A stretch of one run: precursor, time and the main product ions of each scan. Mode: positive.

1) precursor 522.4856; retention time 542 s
522.4843 999
520.3885 203
519.8037 234
504.4855 301
381.3263 203
377.2939 216
352.8175 315
312.3864 239
293.2855 225
280.2638 446
267.2622 310
266.2456 396
252.0142 216
242.8399 220
216.9259 266
208.9141 225
190.9001 329
184.8889 297
153.9769 252
148.9420 266
117.0541 342
109.1025 347

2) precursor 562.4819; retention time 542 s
562.4761 999
560.2608 147
516.6313 195
516.3151 195
420.7529 183
407.2033 173
396.0247 144
392.7755 157
333.3154 230
325.2602 176
226.9576 144
223.0260 150
222.1421 173
216.9228 147
198.9447 173
184.8894 186
173.1410 173
155.0295 195
116.1118 166
107.9717 221
104.0055 205
90.9799 157

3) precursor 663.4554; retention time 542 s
663.4606 547
661.4733 652
647.6490 452
607.4081 513
606.4954 573
551.3981 478
551.3352 999
547.4653 486
496.2729 600
450.7303 513
440.2116 460
427.2902 460
386.3212 426
383.1362 764
363.1647 417
346.8646 539
327.0757 695
326.7641 565
279.2074 513
239.1275 426
131.0716 556
119.0543 565

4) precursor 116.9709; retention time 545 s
116.1428 999

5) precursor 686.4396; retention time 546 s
686.4399 999
684.7064 67
666.4850 59
631.1761 62
592.7533 59
548.4005 59
524.4915 66
350.1972 67
348.8369 58
348.1801 59
329.0932 58
291.0461 63
284.8143 63
276.9465 62
203.1303 59
202.0523 76
197.0481 63
184.8878 76
183.1161 64
177.1795 71
159.1205 71
87.8772 82

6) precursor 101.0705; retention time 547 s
101.5045 469
101.0708 999

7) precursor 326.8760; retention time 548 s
325.1916 284
298.8469 307
269.1023 378
261.8940 479
258.8862 248
253.9046 325
218.8651 284
216.9371 183
207.2134 225
192.8649 266
190.8987 213
158.9666 999
156.9909 236
137.0952 355
90.9751 360

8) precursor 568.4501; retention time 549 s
565.4388 456
565.4057 495
553.4301 427
548.5133 708
525.3201 466
401.7257 475
398.7548 475
389.1942 495
352.7985 999
324.9051 708
296.1964 495
295.2051 446
284.9129 446
267.2501 572
205.0871 437
183.0972 989
177.0524 718
166.9403 572
165.0961 650
148.0455 456
147.1543 553
127.0807 543

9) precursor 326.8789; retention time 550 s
325.1598 246
308.8932 324
305.8609 310
297.1452 239
281.9132 999
280.9008 302
279.9188 422
263.8844 274
261.9021 401
258.8930 211
251.9070 302
236.8764 274
221.9082 267
197.0733 253
190.9347 317
184.8825 324
175.8695 471
158.9621 647
147.0122 380
119.0868 492
107.9676 415
90.9772 345

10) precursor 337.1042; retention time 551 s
337.1068 999
332.7023 178
269.8794 368
268.8549 251
267.1009 319
241.8836 282
222.9162 221
190.8963 398
168.0442 319
97.1011 276

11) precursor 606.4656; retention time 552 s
604.5425 999
604.4324 625
577.2901 602
510.6795 613
459.6837 568
425.2379 591
395.3602 613
342.9804 738
283.2612 613
282.8465 602
272.1964 568
270.2485 806
269.1385 727
251.1754 591
244.9012 591
217.1805 715
214.1530 636
190.9017 591
163.0971 795
117.0885 556
115.1142 659
107.0729 806

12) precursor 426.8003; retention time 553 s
425.2832 189
418.2773 468
409.2679 315
382.7621 261
380.7772 297
371.2099 522
325.1957 423
324.3180 432
284.8159 270
260.9892 180
258.8802 369
258.0525 522
242.8493 432
222.9191 468
222.8835 423
200.2198 162
199.1411 594
192.2473 144
187.1519 441
166.9482 324
101.0705 351
90.9760 999

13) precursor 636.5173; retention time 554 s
633.5966 590
453.8679 581
430.9682 445
420.7922 509
413.3777 999
412.3669 518
404.8444 481
397.9858 599
396.3719 863
395.3725 663
394.3495 509
273.2014 708
271.8231 763
253.8736 472
232.9088 554
205.1700 436
189.1176 509
184.9800 490
132.9836 581
117.0908 500
90.9773 509
81.0313 536

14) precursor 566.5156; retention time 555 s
566.5110 691
564.3910 383
552.5010 459
550.5308 346
548.5095 478
353.8006 452
352.7928 352
350.8148 427
292.2960 346
291.2569 352
280.8978 383
280.2584 377
266.2506 327
265.1456 333
264.2725 999
263.2356 408
262.2499 654
242.1684 333
229.8918 371
180.8904 478
147.1160 396
109.0632 371

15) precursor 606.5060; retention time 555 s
606.5077 999
604.5207 187
597.9394 228
562.6261 166
559.0293 153
439.3450 207
434.8190 187
424.7058 153
332.8151 156
301.2340 153
284.8263 211
273.1160 194
261.2625 214
231.0537 150
226.9653 187
217.2013 204
216.0982 156
176.0860 248
165.9148 173
164.9202 177
151.1142 160
77.0775 245

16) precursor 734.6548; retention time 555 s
734.6496 880
717.7542 586
606.4961 513
568.6163 578
518.7579 513
450.7224 522
359.2471 449
323.2666 449
311.3001 504
283.2643 999
282.2822 495
270.2489 440
269.2465 678
259.9339 623
256.2357 431
247.0935 706
227.9547 477
195.1026 449
188.1542 632
179.0449 513
177.1136 568
97.1012 449

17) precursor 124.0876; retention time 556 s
124.0873 999
124.0391 95
123.9646 159
123.0936 174

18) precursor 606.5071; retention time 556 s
606.5004 999
604.9113 239
600.4263 260
588.4305 186
565.7523 239
541.3944 190
495.4408 186
469.3806 190
468.1797 223
421.7818 186
417.2621 194
357.7718 248
342.7676 202
283.3086 289
251.0184 186
245.1102 194
206.8965 239
205.1417 227
158.9603 239
158.0993 260
125.0943 301
113.0943 227

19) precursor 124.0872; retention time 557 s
124.0875 999
111.9134 72

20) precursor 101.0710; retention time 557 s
101.0713 999

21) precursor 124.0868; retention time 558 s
124.1505 22
124.0873 999
124.0424 90
123.9637 83
123.0921 86

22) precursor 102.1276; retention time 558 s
102.1271 999
90.5964 31

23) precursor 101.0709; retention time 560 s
101.1066 312
101.0703 999

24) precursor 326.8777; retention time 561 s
308.9109 208
282.8268 270
281.8981 320
279.9090 168
268.9595 275
266.1662 191
261.8894 208
236.9011 236
215.8849 241
210.8901 191
200.1243 174
190.9047 174
189.1153 219
179.0555 298
171.9947 253
160.9111 348
159.1407 118
159.0304 51
158.9646 999
90.9762 752

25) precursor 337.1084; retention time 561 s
335.2093 538
296.2962 369
257.2691 937
209.1184 707
204.0695 261
197.0567 707
169.0328 830
168.0418 645
140.9820 999

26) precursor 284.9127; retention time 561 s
283.1612 433
279.9124 341
261.8881 466
260.8802 999
240.8677 175
240.2295 300
239.9122 450
238.8818 366
235.8955 350
231.1745 416
227.1300 400
218.9215 433
217.0812 233
216.9230 450
215.1115 583
163.0770 350
113.0583 475
90.9716 250
82.9448 400
80.9472 666

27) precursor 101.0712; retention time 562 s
101.0717 999

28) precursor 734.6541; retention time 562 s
734.6485 999
731.5462 325
730.5555 274
582.3793 291
558.6674 308
346.7946 348
345.2119 382
329.8297 291
311.2957 320
298.3427 411
294.8676 308
293.0815 257
284.2775 400
283.2638 794
269.2497 537
252.8578 274
226.9563 274
215.1669 314
200.9632 280
152.1079 291
133.0858 337
131.1036 314

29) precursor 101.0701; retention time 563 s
101.2264 47
101.0713 999

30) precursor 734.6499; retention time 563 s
734.6508 422
732.8235 459
732.6190 292
669.5083 341
598.4731 348
552.4906 304
542.7169 329
411.0189 465
361.2386 348
350.8186 279
338.7668 292
311.3015 509
309.1165 316
302.8261 298
297.2786 366
284.2698 670
283.2648 999
213.1156 335
203.1472 410
194.0900 329
133.0820 323
121.0669 360

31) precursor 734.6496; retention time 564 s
734.6469 999
731.5524 291
616.3708 301
602.5187 382
580.5811 296
505.3565 234
449.2922 277
368.8199 268
327.2998 234
312.9347 258
311.9227 229
284.2686 435
283.2972 244
283.2637 813
231.1531 253
226.9509 287
206.1391 277
195.1134 234
186.1279 411
177.1149 229
173.1253 421
137.1047 249

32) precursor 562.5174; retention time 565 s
562.5208 999
560.5196 247
560.4043 268
560.2937 242
448.8204 273
390.7687 232
370.8422 232
328.8683 268
324.3286 242
324.2946 252
298.2702 381
281.2707 299
280.2614 402
279.7990 371
265.9649 309
262.2431 242
254.8784 242
226.9456 242
209.0463 330
184.8851 278
158.9600 252
101.0685 309

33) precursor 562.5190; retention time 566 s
562.5134 642
546.5444 442
543.4629 435
542.3790 364
514.9155 364
353.9160 399
349.0040 528
347.7981 478
325.3031 428
324.2903 999
324.1460 364
288.8289 414
280.2613 792
276.0671 485
227.9603 457
226.9500 464
185.8920 407
184.8878 892
175.1320 371
158.9663 364
125.0985 350
125.0318 485

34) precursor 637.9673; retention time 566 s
635.9847 508
627.4906 473
626.9628 767
602.5166 518
601.4874 490
572.6519 535
546.6653 490
543.3980 562
494.7320 500
468.7295 705
448.9634 812
364.8029 455
296.8162 642
285.8164 535
279.8687 722
269.7160 589
258.0140 616
229.1384 535
147.1182 553
135.8413 464
131.0761 606
115.1114 999

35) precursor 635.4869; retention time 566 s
635.4883 749
554.3708 727
528.2313 630
465.3570 706
396.8953 586
362.9183 717
356.7828 695
328.2606 684
327.7566 532
324.1639 630
281.0406 782
272.1950 934
261.2043 749
243.1249 608
233.1764 532
190.9017 521
173.1534 771
158.9632 999
115.1114 739
111.1197 630
101.0605 532
76.0754 586

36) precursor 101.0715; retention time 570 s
101.0726 999
100.5056 255

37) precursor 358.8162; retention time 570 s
357.2484 160
338.7777 306
261.9597 220
247.0180 519
244.8420 186
234.2187 40
212.9096 453
211.0428 293
191.0747 140
190.9510 146
190.9041 999
188.9537 306
184.8877 346
182.1301 433
165.1267 226
163.0742 360
132.9880 539
105.0358 326

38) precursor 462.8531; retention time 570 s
446.7084 193
428.3919 258
421.3563 258
401.3513 215
399.7359 188
384.8063 252
358.8509 172
326.8753 349
296.8640 199
237.9176 226
227.9483 252
226.9828 274
226.9514 999
226.7702 156
206.8960 236
190.8988 183
158.9667 945
147.0217 311
133.0911 274
111.1197 328
90.9752 333
82.9899 322

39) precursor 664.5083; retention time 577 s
664.5118 492
661.4529 419
605.4529 375
603.4295 375
555.3823 397
507.2933 433
442.3329 353
407.2995 470
308.2505 419
296.8676 367
289.2413 411
272.1964 448
271.1479 375
269.7160 514
235.1355 485
206.0934 360
196.8751 397
184.8929 433
182.9709 367
158.9608 521
117.0918 448
115.1109 999

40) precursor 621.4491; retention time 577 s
621.4491 999
578.6378 148
556.4838 145
528.7570 153
433.3438 134
411.3698 140
404.9358 140
340.2321 183
302.8228 153
295.1540 172
286.8492 150
284.8259 134
258.8225 137
248.8148 150
246.1254 191
226.9500 223
218.9230 145
208.9198 140
184.9770 132
165.1268 166
153.1638 142
90.9734 161

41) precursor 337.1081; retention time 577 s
337.1073 999
321.3104 221
319.8902 357
319.2931 385
317.2149 114
260.0297 293
222.8537 400
221.1565 435
209.9094 300
209.1612 385
208.9141 264
190.8970 535
148.0892 328
135.0039 400
80.9489 392

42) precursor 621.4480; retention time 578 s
621.4441 999
619.4581 164
619.4230 116
578.7181 129
488.7799 112
486.7734 129
463.8051 125
414.3824 108
410.7806 112
330.8440 131
326.8965 125
298.2422 185
291.1643 121
246.0626 108
226.9543 177
219.9457 123
218.9209 166
216.9177 248
211.1036 131
120.9902 123
90.9789 187
82.9437 136

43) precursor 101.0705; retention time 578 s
101.0703 999

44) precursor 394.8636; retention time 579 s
393.2003 703
378.3171 629
377.3434 543
367.2098 382
327.0618 407
324.8509 234
322.2512 555
274.9481 370
261.1056 604
252.8792 444
246.8928 419
231.1194 568
228.9215 197
226.9885 876
226.9556 999
214.1730 703
203.0648 457
199.0060 913
158.9611 703
135.0060 493
120.9814 629
90.9767 715

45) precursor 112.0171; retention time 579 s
100.0158 929
96.0927 999
93.9764 591

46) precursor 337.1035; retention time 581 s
337.1043 999
320.2955 116
319.2895 233
318.7852 308
310.9122 198
295.0856 178
270.9842 383
268.9623 410
267.1201 150
242.8522 171
200.8643 219
196.8722 233
190.9868 89
190.8989 219
188.9072 233
184.8823 267
151.0137 342
133.0912 308

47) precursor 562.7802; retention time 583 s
561.2726 513
518.8068 418
488.9829 494
449.7825 513
402.7784 485
367.1951 418
342.7815 447
337.1078 399
331.9447 409
326.8754 418
314.8717 447
306.8907 542
302.8262 504
299.1325 428
296.8676 590
284.8158 552
226.9528 666
190.9044 542
182.8875 504
158.9659 999
147.0170 399
128.9544 533

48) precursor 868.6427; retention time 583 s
859.6501 520
729.3997 585
664.7692 495
613.1618 495
597.4232 520
586.7523 495
576.7599 560
563.3678 495
562.4859 503
444.8408 487
365.7832 658
326.9005 487
297.2821 690
284.8728 609
283.2609 999
264.1911 495
220.0876 495
218.9242 471
157.1181 479
145.1237 487
133.0820 471
117.0902 747

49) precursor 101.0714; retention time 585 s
101.0719 999
76.2592 469

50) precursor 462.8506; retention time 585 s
448.0749 243
447.3892 263
352.8321 192
348.8701 250
328.9271 263
326.8860 230
295.0992 218
284.1618 333
260.9536 211
252.8699 275
228.9277 295
226.9541 365
222.9159 224
213.0053 352
207.0304 199
184.8904 378
181.9477 371
158.9637 999
149.0268 224
107.9654 435
99.1193 211
90.9771 653

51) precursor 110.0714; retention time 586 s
110.0725 999
109.0775 132
108.5715 263

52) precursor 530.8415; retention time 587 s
528.1682 306
406.8428 266
306.8982 290
284.2668 443
283.8206 403
252.8736 387
245.8451 427
241.7695 250
230.8922 467
228.9583 242
226.9522 999
220.0319 226
214.9570 419
190.9047 379
184.8869 427
170.9664 451
165.0887 290
158.9659 580
143.8669 516
132.9905 354
120.9884 443
111.0759 258

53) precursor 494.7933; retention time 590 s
470.7325 333
451.3967 333
447.7086 369
361.7675 311
341.2115 275
328.8116 290
320.8755 369
284.8255 442
270.8498 340
268.8317 348
265.1708 333
254.8812 384
254.2437 326
249.8724 290
239.1824 384
226.9587 311
225.8848 398
169.1979 311
159.9715 384
158.9663 999
115.1241 500
90.9744 376

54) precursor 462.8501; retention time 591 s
459.2790 208
449.3428 278
447.3896 250
445.3777 381
443.1779 305
368.7931 208
350.8486 270
296.9088 312
294.9287 215
282.8332 222
257.2451 444
252.8733 305
242.8399 284
226.9523 999
201.0476 319
200.9520 257
184.8864 354
183.2097 298
158.9649 423
127.1525 208
90.9753 312
82.9917 402

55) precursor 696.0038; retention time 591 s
696.0134 999
651.6924 601
647.6692 443
491.7697 451
435.8263 473
427.8575 488
422.8718 533
394.8861 488
357.7787 533
332.2129 571
289.2380 443
272.7018 661
269.7128 556
233.2099 548
231.1954 443
184.9014 571
175.1373 496
174.1574 451
168.1086 443
167.0663 443
116.1140 511
115.1106 601

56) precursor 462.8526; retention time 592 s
447.3897 107
363.7256 95
325.9956 92
294.9312 149
270.8502 107
267.0944 178
259.0210 92
252.8702 161
233.1583 166
227.9545 175
226.9546 999
200.9486 116
190.9018 107
184.2127 187
162.9093 113
158.9639 345
133.0844 119
127.8596 110
113.1301 208
93.0673 164
90.9734 164
82.9447 146

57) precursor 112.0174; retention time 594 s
107.9613 74
107.0132 280
100.0120 999
97.0109 377
83.9744 360

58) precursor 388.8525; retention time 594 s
387.2740 856
386.3952 656
375.3323 257
358.8736 599
347.3384 485
344.7794 443
301.0713 613
252.8780 885
218.9241 500
216.9195 714
184.8895 999
149.0244 285
121.9895 956
82.9410 814

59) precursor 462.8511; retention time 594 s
444.2623 137
421.3645 208
401.8772 65
397.2399 196
346.7792 95
326.8933 196
324.9589 232
296.8641 250
294.9509 327
270.9829 202
227.1117 119
226.9542 826
200.9545 214
183.2049 291
181.9451 77
159.9641 220
158.9646 999
132.9840 202
108.9883 161
90.9766 708
85.1003 256

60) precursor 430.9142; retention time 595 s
428.8241 73
428.3483 144
363.9352 134
362.9245 140
360.8383 119
312.2913 119
296.8781 177
294.9354 177
250.8666 107
244.8451 122
230.7995 46
227.9483 58
226.9516 999
201.0390 113
198.0119 107
190.8989 64
178.1307 205
164.9199 177
158.9843 202
158.9639 651
147.0169 144
90.9741 312

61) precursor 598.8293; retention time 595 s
596.4983 810
581.4528 432
554.7498 468
550.1055 405
488.7674 441
461.9709 450
430.9072 432
414.7797 531
394.8938 369
375.9858 441
362.9288 999
354.9114 423
338.8583 432
326.9328 423
296.8469 495
294.9354 441
252.8763 441
226.9560 693
207.0333 432
184.8850 522
176.9731 558
158.9599 549

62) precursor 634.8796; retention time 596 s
632.9301 168
632.8451 200
573.1704 158
502.8255 171
498.9064 342
430.9633 270
430.9159 559
421.9115 155
418.9074 141
384.8766 164
364.2411 187
363.9250 214
362.9302 355
345.4108 191
294.8705 164
285.9508 145
278.8785 148
226.9519 999
226.0553 197
222.9130 200
158.9646 204
108.0832 177

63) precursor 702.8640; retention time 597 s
700.5349 459
660.2919 486
641.8287 351
629.7086 459
566.8805 999
553.6736 441
527.7517 504
498.9076 369
494.8337 414
486.0508 369
466.8291 450
453.4522 450
430.9137 864
428.8901 360
385.7937 396
375.8664 405
359.0243 387
300.8300 459
281.2506 666
250.8730 351
226.9544 765
158.9675 621

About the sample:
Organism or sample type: Homo sapiens
MS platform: maXis
Run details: time: week 1.5; method: C18 positive ESI, maXis Q-TOF; treatment: no beauty products; material: skin swab, Foot; clinical group: healthy
Project: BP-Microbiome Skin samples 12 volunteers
